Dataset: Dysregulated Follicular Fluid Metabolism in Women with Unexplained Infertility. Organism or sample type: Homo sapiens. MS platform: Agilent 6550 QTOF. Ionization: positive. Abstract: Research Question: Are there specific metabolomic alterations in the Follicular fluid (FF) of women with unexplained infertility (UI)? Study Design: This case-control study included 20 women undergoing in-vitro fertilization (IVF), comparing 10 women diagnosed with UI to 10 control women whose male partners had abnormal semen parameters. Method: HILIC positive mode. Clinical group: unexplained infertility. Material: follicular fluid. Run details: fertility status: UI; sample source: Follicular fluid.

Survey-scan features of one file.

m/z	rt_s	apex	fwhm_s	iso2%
304.080	16	1.4e3	34	-
268.262	24	1.5e3	35	-
282.153	28	1.8e3	31	-
228.133	28	1.6e3	40	-
310.923	33	1.7e3	35	-
104.999	33	1.5e3	31	-
438.202	33	1.5e3	40	-
311.196	33	1.5e3	23	-
234.204	37	1.9e3	31	-
122.071	37	1.4e3	35	-
123.054	42	2.0e3	26	-
161.109	42	1.5e3	27	-
391.281	59	1.6e4	13	-
332.329	59	1.2e4	13	-
820.732	59	1.0e4	13	-
495.263	59	9.3e3	11	-
685.431	59	8.9e3	11	-
822.747	59	8.0e3	13	-
424.360	61	1.0e4	16	-
776.567	61	8.0e3	16	-
584.468	61	7.7e3	12	-
672.524	61	7.5e3	10	-
628.497	61	7.0e3	12	-
284.292	61	6.7e3	10	-
615.449	61	6.5e3	12	-
556.437	64	1.8e4	15	-
526.427	64	1.7e4	15	-
600.464	64	1.6e4	10	-
168.137	64	1.6e4	11	-
512.411	64	1.5e4	8	-
796.535	64	1.5e4	15	-
644.489	64	1.3e4	8	-
468.385	64	1.2e4	12	-
688.515	64	1.2e4	12	-
482.401	64	1.1e4	12	-
579.265	67	1.7e4	11	-
148.111	67	1.5e4	8	-
150.103	67	1.5e4	8	-
360.236	67	1.3e4	11	-
103.053	67	1.3e4	11	-
109.100	67	1.2e4	11	-
117.068	67	1.0e4	11	-
338.136	67	9.1e3	8	-
218.149	67	8.4e3	39	-
696.432	69	1.7e4	8	-
416.282	69	1.2e4	11	-
529.377	69	9.6e3	14	-
653.418	69	8.2e3	17	-
408.218	69	7.2e3	15	-
402.267	69	6.6e3	11	-
131.084	69	5.3e3	15	-
818.602	72	1.3e4	12	-
720.583	75	1.7e4	12	-
718.569	75	1.6e4	12	-
816.634	75	1.5e4	23	-
830.560	75	1.3e4	15	-
852.674	75	1.1e4	15	-
209.080	75	7.9e3	18	-
828.543	75	7.9e3	12	-
880.705	75	6.3e3	18	-
310.199	79	1.8e4	23	-
169.075	79	1.5e4	15	-
796.523	79	1.3e4	15	-
283.173	79	1.3e4	18	-
260.103	79	1.2e4	12	-
292.151	79	1.2e4	12	-
327.199	79	1.2e4	21	-
239.147	79	1.1e4	18	-
305.152	79	9.0e3	18	-
401.155	79	8.9e3	18	-
265.107	79	8.7e3	17	-
167.070	79	8.4e3	21	-
444.246	79	7.9e3	21	-
248.220	79	7.7e3	27	-
110.058	79	7.1e3	21	-
227.091	79	6.9e3	15	-
300.200	79	5.4e3	12	-
854.691	79	5.1e3	12	-
233.081	79	4.6e3	18	-
341.135	82	1.9e4	34	-
297.110	82	1.9e4	18	-
177.053	82	1.8e4	24	-
505.183	82	1.7e4	15	-
337.104	82	1.6e4	15	-
327.120	82	1.6e4	21	-
423.162	82	1.6e4	11	-
311.125	82	1.5e4	27	-
405.152	82	1.4e4	15	-
161.058	82	1.4e4	28	-
445.146	82	1.3e4	18	-
523.193	82	1.3e4	18	-
383.236	82	1.3e4	24	-
240.136	82	1.3e4	15	-
179.069	82	1.2e4	34	-
577.200	82	1.2e4	15	-
273.110	82	1.2e4	25	-
128.061	82	1.2e4	37	-
325.106	82	1.1e4	18	-
441.243	82	1.1e4	15	-
128.106	82	1.1e4	28	-
